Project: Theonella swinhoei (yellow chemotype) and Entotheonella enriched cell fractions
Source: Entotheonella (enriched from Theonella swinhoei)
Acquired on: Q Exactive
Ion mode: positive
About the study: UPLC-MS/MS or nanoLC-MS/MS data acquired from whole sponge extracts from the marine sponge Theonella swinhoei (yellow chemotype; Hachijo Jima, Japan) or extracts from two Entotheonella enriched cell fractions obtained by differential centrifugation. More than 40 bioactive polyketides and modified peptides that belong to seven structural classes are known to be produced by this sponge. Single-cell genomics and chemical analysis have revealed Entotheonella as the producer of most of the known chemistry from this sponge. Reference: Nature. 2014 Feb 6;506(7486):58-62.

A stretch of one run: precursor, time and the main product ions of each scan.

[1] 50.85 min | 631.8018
175.1330 (1000)
157.1224 (381)
233.1746 (354)
149.0234 (223)
264.2683 (163)
500.2419 (139)
501.2473 (119)
278.2842 (118)
184.0735 (109)
133.0862 (96)
159.1379 (94)
176.1362 (93)
227.1999 (90)
228.2039 (64)
505.3327 (61)
447.2914 (60)
234.1787 (55)
389.2500 (51)
563.3749 (49)
251.1852 (49)
291.2172 (48)
367.2679 (47)
413.2634 (46)
215.1643 (45)
309.2272 (45)
158.1258 (40)
173.1171 (38)
264.0654 (36)
621.4186 (23)
135.1171 (23)
279.2876 (22)
173.0592 (21)
307.2631 (20)
199.1694 (20)
175.0752 (20)
161.1322 (19)

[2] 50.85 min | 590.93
175.1330 (1000)
285.0090 (810)
157.1224 (562)
589.2057 (476)
233.1745 (379)
355.0698 (341)
299.0616 (270)
265.1799 (261)
238.2533 (259)
149.0231 (252)
250.2527 (236)
239.0947 (199)
573.5389 (188)
133.0860 (182)
413.2648 (166)
572.5374 (143)
418.4048 (87)
268.9793 (85)
589.3889 (80)
167.0559 (72)
533.1459 (70)
304.0957 (70)
255.2316 (68)
516.5156 (68)
176.1363 (65)
174.0720 (63)
418.9944 (58)
449.3956 (57)
227.2000 (57)
159.1380 (53)
574.5425 (53)
367.1357 (46)
221.0846 (44)
135.1166 (43)
235.0774 (42)
309.2289 (42)

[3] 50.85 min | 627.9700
499.2397 (1000)
227.2005 (910)
500.2430 (398)
175.1330 (356)
149.0234 (249)
443.1779 (178)
157.1224 (171)
555.3022 (153)
233.1749 (138)
228.2037 (129)
355.0701 (91)
285.0088 (88)
430.2184 (76)
195.0833 (74)
431.2192 (69)
556.3055 (63)
299.0611 (63)
340.3562 (62)
432.2173 (55)
358.1946 (53)
359.1984 (52)
278.2838 (48)
444.1801 (47)
359.0273 (46)
176.1364 (41)
251.1855 (41)
133.0862 (40)
173.1181 (38)
225.0423 (37)
501.2461 (24)
264.2686 (23)
413.2642 (23)
341.3612 (22)
356.0706 (22)
389.2503 (20)
223.0638 (20)

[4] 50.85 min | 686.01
604.5273 (1000)
605.5306 (483)
175.1330 (370)
149.0234 (266)
359.0276 (221)
355.0693 (165)
157.1225 (162)
285.0093 (153)
299.0606 (152)
606.5338 (149)
233.1744 (139)
429.2318 (119)
416.1476 (106)
457.2645 (104)
278.2835 (100)
458.2685 (90)
577.2067 (88)
225.0429 (87)
360.0280 (75)
511.2202 (67)
590.5090 (67)
411.1418 (62)
223.0635 (52)
270.2794 (48)
290.2837 (48)
356.0693 (48)
361.0265 (46)
227.1998 (43)
603.5146 (42)
505.3364 (40)
159.1378 (40)
607.5383 (39)
679.4612 (38)
417.1508 (38)
239.0944 (36)
621.4183 (36)

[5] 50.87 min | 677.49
278.2839 (1000)
255.2317 (319)
227.2005 (288)
290.2838 (199)
292.2991 (77)
546.5249 (75)
256.2351 (71)
175.1329 (63)
228.2036 (63)
279.2878 (57)
264.2685 (51)
291.2870 (50)
675.4236 (38)
340.3575 (34)
157.1227 (29)
173.1323 (28)
376.2510 (28)
233.1749 (25)
276.2690 (22)
283.2631 (20)
149.0233 (19)
199.1695 (18)
286.2737 (17)
547.5266 (16)
310.2736 (15)
174.1357 (14)
564.5341 (11)
184.0737 (11)

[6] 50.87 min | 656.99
175.1329 (1000)
173.1324 (893)
227.2005 (557)
157.1223 (425)
233.1747 (416)
357.2421 (225)
278.2841 (182)
447.2923 (169)
621.4193 (168)
505.3339 (167)
563.3768 (167)
389.2511 (117)
149.0233 (111)
176.1362 (106)
291.2171 (100)
185.1326 (99)
174.1356 (94)
159.1380 (92)
228.2043 (89)
309.2275 (79)
367.2692 (73)
234.1776 (71)
413.2661 (64)
251.1853 (63)
622.4178 (58)
290.2849 (50)
255.2098 (49)
564.3782 (48)
223.0636 (47)
582.2468 (46)
331.2087 (45)
159.1169 (45)
225.0421 (45)
215.1640 (44)
358.2455 (43)
506.3360 (43)

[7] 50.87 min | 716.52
184.0733 (1000)
227.2004 (137)
149.0233 (136)
309.2785 (123)
175.1328 (114)
199.1691 (90)
157.1223 (49)
233.1745 (42)
185.0773 (32)
297.2579 (19)
533.1918 (18)
447.2915 (17)
228.2039 (17)
679.4603 (17)
505.3346 (16)
167.0338 (16)
191.1433 (15)
621.4162 (13)
563.3749 (12)
383.0848 (11)
176.1358 (10)
159.1381 (10)
173.1323 (10)
363.2878 (10)

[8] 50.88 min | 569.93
175.1330 (1000)
227.2004 (997)
157.1224 (578)
233.1747 (250)
228.2042 (202)
133.0861 (168)
149.0233 (166)
422.8041 (140)
118.0948 (114)
176.1361 (111)
505.3325 (81)
291.2155 (76)
251.1849 (45)
309.2783 (43)
159.1380 (42)
413.2659 (41)
309.2272 (40)
257.2458 (39)
158.1257 (39)
264.0655 (35)
133.1015 (35)
447.2906 (34)
439.1491 (31)
174.0722 (31)
193.1431 (31)
123.1172 (31)
121.1018 (30)
340.3582 (30)
157.0862 (29)
135.1170 (28)
202.0927 (28)
377.8021 (28)
147.1174 (28)
173.1181 (25)
277.2166 (25)
514.3395 (25)

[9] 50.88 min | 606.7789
358.1956 (1000)
175.1329 (760)
195.0839 (731)
430.2174 (704)
157.1223 (334)
343.1722 (247)
359.1989 (239)
233.1745 (239)
386.2272 (228)
431.2194 (194)
303.0873 (163)
357.1878 (140)
371.2048 (136)
389.1594 (118)
302.1321 (116)
133.0861 (112)
139.0210 (105)
589.2115 (99)
161.0960 (99)
193.0685 (99)
149.0233 (90)
255.2309 (89)
387.2318 (88)
159.1378 (78)
373.1279 (77)
163.1114 (77)
196.0876 (74)
244.0541 (73)
333.0945 (71)
176.1360 (70)
313.2729 (66)
374.1504 (65)
179.0528 (64)
291.2163 (63)
225.0417 (63)
155.0159 (62)

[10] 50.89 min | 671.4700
149.0234 (1000)
227.2005 (787)
175.1329 (471)
233.1748 (197)
590.5112 (188)
290.2841 (188)
157.1222 (171)
361.0237 (111)
355.0682 (106)
285.0085 (106)
359.0277 (104)
167.0340 (83)
429.2324 (80)
228.2045 (77)
591.5137 (77)
299.0617 (77)
239.2363 (74)
360.0287 (67)
499.2380 (60)
592.5253 (58)
264.2687 (57)
282.2791 (55)
385.2949 (54)
150.0268 (54)
291.2147 (34)
621.4153 (32)
276.2670 (30)
199.1117 (29)
173.1177 (28)
195.0828 (27)
167.0556 (27)
225.0425 (26)
176.1367 (25)
159.1381 (25)
362.0270 (25)
278.2834 (23)

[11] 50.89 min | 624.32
430.2170 (1000)
358.1955 (634)
195.0838 (459)
431.2204 (296)
175.1330 (204)
386.2276 (170)
359.1989 (154)
357.1880 (152)
149.0234 (147)
374.1542 (140)
340.3571 (123)
302.1331 (113)
233.1746 (92)
282.2791 (90)
157.1222 (88)
139.0213 (86)
270.2784 (82)
193.0681 (79)
432.2192 (76)
577.2105 (71)
343.1719 (67)
333.0975 (65)
387.2322 (55)
196.0877 (49)
371.2041 (49)
341.3611 (48)
330.1639 (48)
227.0559 (46)
194.0762 (45)
355.0706 (44)
246.0706 (43)
277.0354 (41)
299.0623 (39)
161.0959 (39)
238.2521 (38)
621.4202 (36)

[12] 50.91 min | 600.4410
175.1330 (1000)
233.1747 (445)
563.3755 (191)
413.2659 (183)
447.2930 (177)
505.3324 (173)
389.2506 (138)
176.1362 (114)
234.1783 (87)
313.2736 (87)
309.2273 (84)
291.2163 (82)
331.2073 (69)
251.1848 (68)
367.2690 (66)
173.1176 (66)
362.1391 (64)
227.2003 (60)
564.3790 (36)
448.2948 (35)
527.3625 (35)
255.2324 (35)
506.3389 (32)
390.2547 (29)
565.4770 (29)
271.2645 (27)
301.1393 (27)
307.2643 (25)
425.3058 (25)
193.1440 (23)
561.3596 (22)
471.3022 (22)
549.4930 (22)
414.2670 (22)
349.2580 (22)
282.2791 (21)

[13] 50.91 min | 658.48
290.2840 (1000)
175.1329 (371)
173.1325 (328)
264.2683 (207)
227.2003 (177)
278.2842 (177)
233.1747 (169)
157.1224 (160)
357.2422 (110)
656.5450 (87)
505.3338 (77)
447.2917 (76)
563.3771 (70)
621.4183 (70)
389.2515 (54)
174.1359 (50)
228.2037 (50)
149.0236 (46)
176.1360 (39)
185.1326 (34)
388.2515 (30)
276.2685 (29)
257.2261 (29)
291.2165 (29)
307.2622 (25)
159.1378 (25)
358.2455 (24)
255.2103 (24)
367.2687 (24)
309.2273 (24)
413.2656 (21)
159.1167 (20)
251.1852 (20)
506.3398 (20)
292.2994 (19)
622.4224 (19)

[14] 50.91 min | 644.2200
278.2842 (1000)
175.1331 (461)
157.1226 (226)
279.2877 (198)
233.1748 (172)
290.2837 (164)
184.0735 (132)
149.0234 (101)
340.3578 (98)
292.2991 (87)
264.2684 (80)
621.4197 (73)
447.2931 (71)
413.2659 (56)
133.0863 (55)
563.3763 (54)
505.3366 (53)
227.1998 (50)
176.1362 (46)
641.9348 (44)
642.4556 (43)
291.2864 (43)
389.2501 (43)
270.2784 (35)
159.1380 (33)
291.2167 (30)
309.2271 (29)
376.2518 (29)
253.1414 (29)
367.2686 (27)
255.2310 (27)
158.1256 (25)
362.1401 (16)
135.1171 (16)
173.1174 (16)
282.2784 (15)

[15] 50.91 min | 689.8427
175.1330 (1000)
290.2840 (740)
278.2840 (666)
149.0234 (613)
227.2005 (556)
255.2317 (550)
233.1747 (439)
184.0734 (432)
157.1224 (420)
411.1422 (226)
511.2195 (177)
291.2874 (151)
429.2327 (138)
176.1364 (113)
159.1380 (112)
413.2656 (107)
292.2991 (106)
167.0339 (104)
505.3359 (101)
276.2686 (95)
264.2682 (85)
283.2632 (85)
563.3775 (85)
447.2927 (85)
304.2992 (84)
679.4576 (79)
150.0266 (79)
558.5254 (77)
621.4198 (76)
412.1430 (76)
291.2161 (75)
301.1411 (71)
389.2508 (70)
285.0095 (70)
430.2371 (69)
512.2223 (68)

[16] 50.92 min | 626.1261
430.2172 (1000)
499.2397 (875)
358.1955 (678)
227.2005 (628)
195.0838 (419)
175.1330 (362)
431.2186 (330)
359.1992 (209)
149.0235 (164)
374.1537 (162)
555.3023 (156)
157.1222 (150)
233.1747 (131)
386.2270 (124)
357.1868 (117)
432.2187 (115)
302.1325 (106)
443.1763 (105)
340.3570 (101)
139.0213 (94)
343.1717 (90)
196.0874 (74)
360.1951 (65)
355.0699 (65)
333.0974 (64)
285.0101 (61)
371.2028 (58)
299.0613 (58)
193.0678 (56)
161.0960 (53)
375.1571 (52)
387.2302 (52)
330.1647 (49)
238.2523 (48)
194.0750 (46)
359.0291 (42)

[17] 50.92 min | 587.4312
175.1329 (1000)
227.2003 (551)
157.1224 (486)
413.2669 (437)
228.2039 (426)
233.1743 (340)
367.1355 (264)
149.0235 (200)
235.0785 (178)
533.1459 (172)
587.4393 (152)
568.5086 (138)
301.1404 (135)
174.0720 (120)
563.3766 (118)
133.0862 (116)
570.5253 (110)
447.2924 (102)
362.1393 (98)
255.2317 (95)
264.0652 (92)
505.3315 (92)
159.1378 (56)
291.2147 (53)
176.1362 (53)
199.1688 (50)
123.1170 (45)
304.0978 (45)
251.1847 (42)
250.2513 (41)
133.1009 (40)
569.5131 (38)
135.1168 (36)
310.3090 (35)
336.1701 (35)
175.0749 (35)

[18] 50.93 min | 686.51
604.5272 (1000)
605.5308 (523)
511.2177 (205)
359.0280 (203)
355.0699 (185)
458.2676 (166)
233.1746 (158)
606.5342 (144)
429.2321 (125)
457.2639 (108)
285.0090 (106)
299.0614 (105)
411.1419 (100)
360.0278 (92)
417.1504 (76)
416.1464 (73)
356.0712 (72)
278.2832 (70)
223.0635 (68)
577.2064 (63)
225.0437 (61)
590.5126 (53)
459.2662 (52)
361.0265 (48)
227.2008 (46)
447.2901 (46)
684.4030 (45)
290.2831 (44)
430.2350 (41)
357.0662 (39)
418.1461 (37)
291.2154 (36)
367.2675 (35)
679.4567 (34)
578.2102 (32)
563.3753 (32)

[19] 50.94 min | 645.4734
278.2840 (1000)
175.1328 (458)
279.2876 (255)
184.0733 (216)
157.1223 (191)
149.0232 (183)
233.1742 (159)
340.3569 (144)
264.2685 (123)
621.4130 (81)
292.2989 (74)
447.2939 (74)
563.3792 (72)
176.1365 (68)
505.3309 (59)
227.2003 (53)
413.2671 (49)
291.2163 (49)
159.1380 (44)
622.4197 (40)
307.2622 (39)
291.2863 (36)
290.2829 (23)
389.2505 (23)
173.1178 (20)
376.2499 (20)
256.2635 (17)
264.0656 (17)
282.2786 (17)
362.1396 (16)
135.1168 (16)
341.3611 (16)
173.1319 (15)
149.1332 (15)
643.4829 (14)
203.0930 (14)

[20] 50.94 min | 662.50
278.2840 (1000)
279.2873 (220)
290.2839 (135)
292.2995 (86)
264.2684 (55)
291.2873 (43)
175.1330 (41)
376.2513 (31)
523.4724 (20)
293.3029 (19)
280.2908 (18)
296.2945 (16)
233.1742 (15)
157.1222 (15)
265.2722 (13)
149.0235 (11)

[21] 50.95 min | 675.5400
278.2841 (1000)
255.2318 (898)
227.2005 (861)
290.2840 (536)
175.1330 (222)
279.2874 (177)
546.5241 (171)
228.2039 (164)
256.2354 (162)
283.2630 (133)
173.1324 (130)
264.2684 (104)
199.1693 (94)
149.0235 (91)
157.1223 (90)
233.1751 (81)
310.2738 (78)
547.5283 (74)
292.2990 (69)
291.2867 (44)
516.5141 (37)
357.2423 (33)
304.3000 (28)
184.0734 (27)
528.5146 (27)
544.5070 (25)
276.2683 (25)
292.2628 (25)
564.5329 (25)
284.2649 (24)
174.1357 (23)
150.0270 (23)
393.2971 (21)
340.3568 (20)
159.1385 (18)
176.1362 (17)

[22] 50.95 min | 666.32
278.2841 (1000)
416.1473 (743)
359.0282 (725)
457.2644 (518)
279.2874 (503)
264.2685 (496)
175.1331 (416)
430.2170 (267)
417.1502 (197)
157.1224 (176)
360.0280 (172)
358.1958 (163)
458.2676 (153)
225.0427 (153)
195.0840 (152)
233.1745 (149)
285.0092 (137)
280.2912 (135)
265.2723 (119)
340.3574 (118)
239.0948 (115)
401.1245 (110)
299.0613 (100)
167.0553 (98)
149.0447 (90)
149.0233 (89)
552.5359 (76)
523.4723 (73)
418.1463 (67)
355.0692 (66)
505.3358 (64)
360.0836 (63)
447.2921 (61)
431.2203 (60)
389.2501 (59)
342.9958 (58)

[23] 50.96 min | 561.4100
413.2660 (1000)
175.1330 (525)
157.1223 (228)
233.1743 (213)
301.1410 (189)
173.0788 (171)
171.0993 (165)
299.0612 (109)
505.3336 (98)
447.2942 (72)
340.3577 (70)
195.0842 (68)
282.2799 (66)
414.2679 (63)
176.1361 (63)
227.2001 (61)
291.2159 (47)
389.2492 (45)
223.0630 (44)
542.4948 (42)
367.2669 (42)
175.0750 (41)
287.1091 (39)
309.2273 (38)
479.8230 (38)
251.1850 (37)
159.1381 (37)
506.2818 (35)
173.1177 (35)
365.2453 (35)
172.0940 (35)
343.1712 (34)
189.0161 (24)
423.8316 (22)
362.1409 (22)
247.2418 (21)

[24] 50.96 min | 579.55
238.2528 (1000)
504.5138 (217)
239.2562 (195)
561.5355 (188)
532.5087 (174)
175.1329 (128)
226.2528 (121)
505.5170 (95)
299.0619 (87)
562.5395 (79)
533.5126 (76)
233.1743 (61)
157.1223 (59)
282.2788 (53)
336.2899 (40)
296.2937 (38)
495.8332 (35)
149.0234 (33)
310.3103 (32)
252.2683 (31)
223.0634 (29)
278.2838 (26)
249.9925 (25)
227.2563 (24)
167.0553 (23)
563.3782 (23)
563.5239 (22)
447.2895 (22)
308.2959 (22)
293.2957 (21)
300.0621 (20)
477.8236 (20)
389.2495 (20)
195.0840 (20)
505.3367 (20)
224.2373 (18)

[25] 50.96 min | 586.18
227.2004 (1000)
175.1329 (493)
157.1223 (233)
228.2040 (150)
233.1750 (118)
283.2632 (96)
149.0234 (80)
311.2941 (65)
568.5071 (63)
199.1691 (47)
133.0862 (46)
413.2679 (40)
362.1408 (30)
124.1123 (28)
159.1378 (28)
176.1360 (27)
569.5073 (25)
264.0642 (24)
570.5238 (23)
291.2161 (23)
309.2271 (21)
174.0719 (20)
123.1173 (20)
304.0986 (19)
313.2748 (17)
447.2924 (16)
568.4238 (16)
202.0925 (16)
158.1256 (15)
173.0722 (15)
442.7926 (15)
257.2468 (15)
328.0791 (14)
135.1167 (14)
340.3558 (14)
284.2662 (14)

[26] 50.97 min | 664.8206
278.2840 (1000)
279.2873 (383)
416.1470 (295)
457.2641 (222)
264.2683 (201)
359.0281 (178)
175.1329 (171)
430.2173 (80)
233.1743 (70)
292.2993 (63)
157.1225 (60)
149.0235 (60)
195.0838 (52)
417.1494 (50)
458.2680 (48)
358.1953 (46)
280.2916 (44)
523.4742 (41)
401.1243 (37)
265.2725 (37)
285.0090 (35)
225.0425 (34)
293.3031 (31)
376.2510 (30)
299.0602 (28)
340.3578 (28)
360.0859 (28)
227.2006 (27)
389.1615 (25)
239.0943 (25)
167.0561 (24)
524.4743 (22)
386.2267 (20)
552.5338 (19)
341.0167 (17)
296.2950 (17)

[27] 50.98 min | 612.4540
499.2394 (1000)
175.1329 (487)
500.2426 (464)
227.2005 (443)
443.1768 (405)
157.1223 (184)
233.1745 (181)
299.0617 (167)
285.0096 (163)
355.0692 (148)
444.1801 (142)
387.1144 (98)
356.0695 (83)
501.2450 (83)
149.0233 (78)
239.0945 (76)
133.0861 (65)
357.0677 (63)
300.0621 (60)
286.0092 (59)
291.2162 (46)
176.1363 (45)
287.0060 (45)
505.3358 (44)
447.2923 (44)
225.0423 (43)
228.2041 (42)
563.3777 (42)
301.0597 (42)
271.2629 (39)
555.3016 (36)
159.1376 (36)
167.0556 (34)
313.2736 (32)
299.2925 (30)
389.2520 (29)

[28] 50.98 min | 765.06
184.0734 (1000)
175.1329 (831)
357.0678 (367)
285.0089 (355)
287.0068 (321)
313.2730 (318)
233.1750 (312)
299.0613 (294)
301.0589 (286)
355.0696 (285)
227.2002 (272)
361.0259 (258)
255.2321 (240)
300.0618 (228)
552.2720 (227)
356.0698 (226)
358.0683 (222)
355.3204 (217)
286.0090 (211)
225.0423 (191)
359.0267 (188)
575.5048 (185)
360.0287 (166)
387.1447 (158)
413.2668 (152)
357.1863 (142)
223.0637 (129)
307.2630 (129)
288.0086 (124)
195.0840 (124)
198.9745 (121)
362.0273 (119)
199.1690 (118)
302.0598 (114)
393.2960 (112)
167.0337 (111)

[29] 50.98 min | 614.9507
175.1330 (1000)
227.2005 (551)
233.1746 (434)
572.5399 (365)
501.2467 (215)
500.2427 (210)
554.5296 (176)
413.2656 (156)
228.2039 (135)
299.0612 (106)
357.0681 (105)
176.1364 (105)
505.3347 (101)
447.2932 (95)
570.5243 (85)
563.3772 (82)
389.2511 (80)
291.2146 (80)
264.2686 (74)
271.2630 (72)
355.0698 (68)
234.1775 (67)
300.0617 (66)
301.0600 (66)
612.9158 (64)
356.0699 (61)
367.2686 (61)
444.1812 (60)
348.2670 (60)
613.3376 (59)
251.1852 (59)
362.1400 (58)
173.1175 (56)
460.4534 (54)
445.1852 (53)
309.2293 (53)

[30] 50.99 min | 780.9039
393.2972 (1000)
413.2660 (688)
175.1331 (441)
227.2005 (288)
184.0734 (281)
675.4230 (243)
255.2318 (225)
313.2737 (192)
233.1747 (188)
301.1413 (169)
355.3202 (158)
167.0341 (114)
307.2627 (106)
676.4267 (102)
401.2111 (98)
523.5142 (89)
299.0612 (82)
414.2699 (78)
285.0090 (69)
357.0681 (68)
359.0274 (65)
361.0248 (63)
355.0688 (59)
340.3566 (56)
278.2837 (56)
301.0589 (54)
300.0615 (52)
356.0694 (50)
228.2036 (49)
360.0294 (49)
179.1067 (45)
311.2938 (44)
291.2159 (43)
287.0063 (43)
225.0424 (42)
522.5249 (41)

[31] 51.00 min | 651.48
175.1329 (1000)
509.4565 (583)
233.1747 (445)
157.1225 (372)
340.3569 (262)
510.4618 (189)
264.2678 (153)
149.0233 (151)
279.2871 (140)
278.2836 (123)
159.1380 (115)
135.0805 (104)
176.1361 (100)
291.2154 (97)
265.2728 (52)
234.1777 (52)
299.0600 (48)
282.2788 (45)
137.1069 (44)
227.2003 (42)
309.2268 (38)
505.3332 (38)
225.0419 (37)
137.1327 (36)
341.3589 (35)
298.3086 (33)
447.2900 (33)
511.4640 (33)
562.5270 (33)
383.8850 (32)
621.4160 (32)
173.1175 (32)
364.2521 (32)
158.1259 (31)
359.0290 (31)
563.3728 (31)

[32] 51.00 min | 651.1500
175.1329 (1000)
509.4559 (483)
233.1749 (412)
157.1223 (395)
278.2840 (355)
264.2681 (331)
279.2864 (193)
510.4597 (191)
340.3576 (152)
176.1364 (123)
265.2718 (110)
149.0234 (102)
255.2316 (92)
291.2155 (82)
135.0805 (79)
159.1383 (76)
227.2014 (71)
552.5349 (40)
447.2921 (38)
505.3318 (38)
511.4611 (35)
151.1485 (32)
621.4125 (31)
280.2991 (31)
137.1328 (31)
307.2618 (31)
282.2777 (31)
268.2634 (30)
251.1852 (30)
294.2790 (30)
238.2518 (29)
367.2666 (28)
349.2553 (28)
173.1171 (27)
298.3099 (27)
135.1170 (26)

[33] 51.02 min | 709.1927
184.0735 (1000)
175.1330 (246)
185.0771 (185)
537.4823 (172)
536.5405 (121)
413.2663 (115)
233.1746 (109)
157.1225 (99)
538.4880 (87)
149.0235 (79)
693.6152 (51)
340.3585 (50)
162.1124 (50)
227.2003 (48)
186.0777 (48)
691.5967 (36)
301.1409 (33)
299.2585 (31)
176.1367 (30)
537.5469 (29)
278.2824 (26)
313.2738 (25)
159.1380 (22)
614.5089 (21)
307.2621 (20)
251.1856 (20)
291.2164 (20)
320.2563 (18)
367.2685 (17)
692.5997 (17)
264.2682 (16)
150.0267 (15)
223.0637 (15)
429.2333 (14)
167.0338 (14)
309.2274 (14)

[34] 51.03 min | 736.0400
549.4879 (1000)
175.1330 (580)
227.2005 (438)
255.2317 (365)
313.2737 (353)
184.0734 (323)
551.5032 (312)
563.5034 (295)
311.2936 (276)
157.1225 (243)
233.1745 (224)
171.1380 (205)
327.2886 (189)
413.2646 (132)
564.5056 (110)
174.9923 (105)
173.1324 (104)
259.2418 (101)
325.2731 (96)
297.2570 (89)
167.0341 (84)
563.3799 (82)
565.5168 (79)
679.4611 (79)
734.5161 (74)
312.2932 (72)
621.4159 (70)
505.3312 (70)
228.2042 (70)
314.2776 (68)
447.2953 (68)
283.2626 (64)
299.2570 (61)
176.1364 (60)
307.2625 (57)
177.1639 (57)

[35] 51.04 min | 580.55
238.2529 (1000)
504.5136 (225)
239.2561 (215)
561.5359 (185)
532.5086 (177)
226.2529 (121)
505.5172 (97)
562.5378 (90)
533.5121 (88)
453.2190 (79)
278.2843 (63)
175.1329 (62)
509.2819 (57)
327.0780 (56)
282.2790 (50)
299.0614 (48)
336.2899 (38)
296.2938 (35)
227.2563 (29)
252.2682 (28)
563.5298 (28)
157.1224 (28)
310.3100 (28)
233.1744 (27)
383.1404 (25)
293.2952 (24)
149.0233 (22)
495.8341 (21)
506.5202 (21)
447.2910 (18)
505.3365 (18)
534.5154 (18)
240.2586 (18)
266.2856 (17)
563.3763 (16)
223.0637 (16)

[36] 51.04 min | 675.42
675.4227 (1000)
278.2839 (354)
290.2839 (176)
227.2005 (140)
255.2317 (131)
546.5239 (62)
175.1328 (61)
279.2874 (58)
149.0234 (53)
283.2628 (50)
199.1694 (41)
173.1323 (34)
264.2684 (32)
228.2039 (32)
292.2985 (32)
310.2741 (31)
157.1223 (30)
291.2882 (30)
233.1747 (26)
256.2358 (25)
547.5274 (20)
357.2407 (14)
150.0267 (13)
516.5128 (12)
541.3495 (11)
284.2650 (10)
292.2618 (10)
528.5125 (10)
304.3000 (9)
564.5380 (8)
276.2687 (7)

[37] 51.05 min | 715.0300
184.0733 (1000)
227.2005 (354)
149.0234 (354)
175.1329 (303)
233.1747 (144)
157.1224 (121)
616.5267 (56)
505.3358 (52)
447.2943 (48)
348.2642 (41)
260.2370 (41)
294.2782 (39)
167.0340 (38)
363.2904 (37)
413.2661 (37)
177.0545 (34)
176.1361 (34)
150.0269 (33)
225.0424 (33)
679.4597 (32)
159.1379 (32)
291.2160 (32)
414.2689 (31)
389.2494 (30)
563.3766 (30)
621.4195 (30)
520.2994 (28)
365.2116 (27)
307.2626 (26)
572.4037 (26)
223.0631 (25)
228.2042 (24)
309.2269 (22)
185.0773 (22)
255.2094 (22)
617.5259 (22)

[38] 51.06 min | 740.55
551.5030 (1000)
552.5066 (425)
299.0615 (392)
549.4882 (364)
550.4914 (208)
359.0282 (207)
184.0734 (202)
682.4050 (161)
313.2734 (158)
175.1329 (129)
344.9760 (101)
167.0555 (98)
553.5098 (91)
285.0095 (90)
683.4078 (88)
300.0620 (79)
239.0947 (70)
225.0428 (68)
355.0699 (62)
360.0287 (50)
157.1222 (50)
413.2657 (46)
233.1741 (46)
314.2766 (44)
738.5049 (41)
299.2578 (39)
327.2892 (34)
573.2181 (31)
192.0032 (29)
415.0360 (28)
345.9763 (25)
165.1637 (24)
281.0498 (24)
342.9961 (23)
221.2264 (22)
283.0300 (20)

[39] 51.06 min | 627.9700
499.2393 (1000)
227.2004 (852)
175.1330 (429)
500.2424 (405)
149.0232 (250)
157.1224 (203)
555.3026 (161)
443.1762 (155)
228.2036 (132)
233.1750 (124)
431.2153 (110)
358.1938 (106)
430.2174 (103)
355.0699 (96)
299.0614 (89)
359.1999 (87)
432.2215 (82)
195.0837 (76)
278.2837 (75)
285.0085 (67)
556.3069 (66)
360.1948 (64)
159.1381 (60)
176.1363 (50)
133.0862 (48)
484.1704 (27)
340.3574 (25)
461.3046 (24)
264.2677 (24)
501.2476 (23)
359.0272 (23)
444.1798 (23)
621.4163 (21)
357.1877 (20)
563.3740 (19)
356.0703 (19)

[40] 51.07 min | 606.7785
358.1955 (1000)
430.2170 (710)
195.0839 (680)
175.1329 (594)
157.1223 (285)
386.2275 (236)
343.1724 (235)
359.1994 (224)
233.1745 (217)
431.2206 (187)
357.1871 (184)
371.2024 (140)
303.0869 (137)
193.0683 (125)
302.1328 (116)
133.0863 (111)
589.2087 (109)
139.0212 (105)
389.1598 (97)
196.0872 (83)
194.0758 (71)
149.0235 (63)
176.1362 (61)
161.0961 (60)
563.3746 (58)
333.0963 (57)
373.1296 (55)
590.2093 (54)
304.0908 (51)
332.0899 (50)
163.1118 (49)
159.1378 (48)
179.0526 (47)
387.2309 (47)
374.1536 (46)
153.0370 (46)
